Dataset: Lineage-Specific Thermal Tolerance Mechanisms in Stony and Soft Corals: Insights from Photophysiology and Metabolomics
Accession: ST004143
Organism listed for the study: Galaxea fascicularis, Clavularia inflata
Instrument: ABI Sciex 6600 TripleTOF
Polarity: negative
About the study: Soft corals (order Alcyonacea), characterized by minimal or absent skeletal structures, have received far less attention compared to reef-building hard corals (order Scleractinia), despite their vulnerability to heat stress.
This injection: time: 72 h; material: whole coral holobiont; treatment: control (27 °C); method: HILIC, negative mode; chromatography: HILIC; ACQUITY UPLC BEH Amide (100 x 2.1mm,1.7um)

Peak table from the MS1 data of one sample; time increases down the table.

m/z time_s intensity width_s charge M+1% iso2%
661.350 105 6.5e3 9 - - -
697.328 105 6.2e3 7 - - -
974.576 105 3.4e3 13 - - -
573.312 106 2.1e4 6 - - -
273.184 106 1.7e4 9 - - -
824.648 106 9.8e3 7 1 49 -
221.116 106 5.0e3 7 - - -
515.316 106 4.5e3 8 - - -
541.261 106 3.6e3 5 - - -
170.996 107 2.6e4 21 - - -
226.028 107 6.8e3 11 - - -
315.194 107 6.3e3 13 - - -
822.634 107 4.0e3 9 - - -
868.636 107 2.7e4 4 1 58 -
914.647 107 2.4e4 7 1 51 17
872.622 107 2.1e4 7 - - -
1019.567 107 1.9e4 19 - - -
912.630 107 1.5e4 7 1 45 -
224.031 107 1.4e4 11 - - -
552.289 107 7.4e3 10 - - -
911.565 107 7.4e3 19 1 49 -
755.418 107 7.0e3 8 1 39 -
685.297 107 6.9e3 9 - - -
684.263 107 6.7e3 33 - - -
355.246 107 6.3e3 3 - - -
910.557 107 5.5e3 9 - - -
593.302 107 5.3e3 9 - - -
683.286 107 5.1e3 9 - - -
788.522 107 4.5e3 12 - - -
885.631 107 4.3e3 10 - - -
936.636 107 4.1e3 6 - - -
227.127 107 4.1e3 3 - - -
876.625 107 3.7e3 7 - - -
183.051 107 3.4e3 11 - - -
862.608 107 3.3e3 7 - - -
1044.580 107 3.2e3 8 - - -
239.127 107 3.2e3 17 - - -
919.575 107 3.0e3 5 - - -
454.124 107 2.5e3 13 - - -
202.020 107 2.3e3 7 - - -
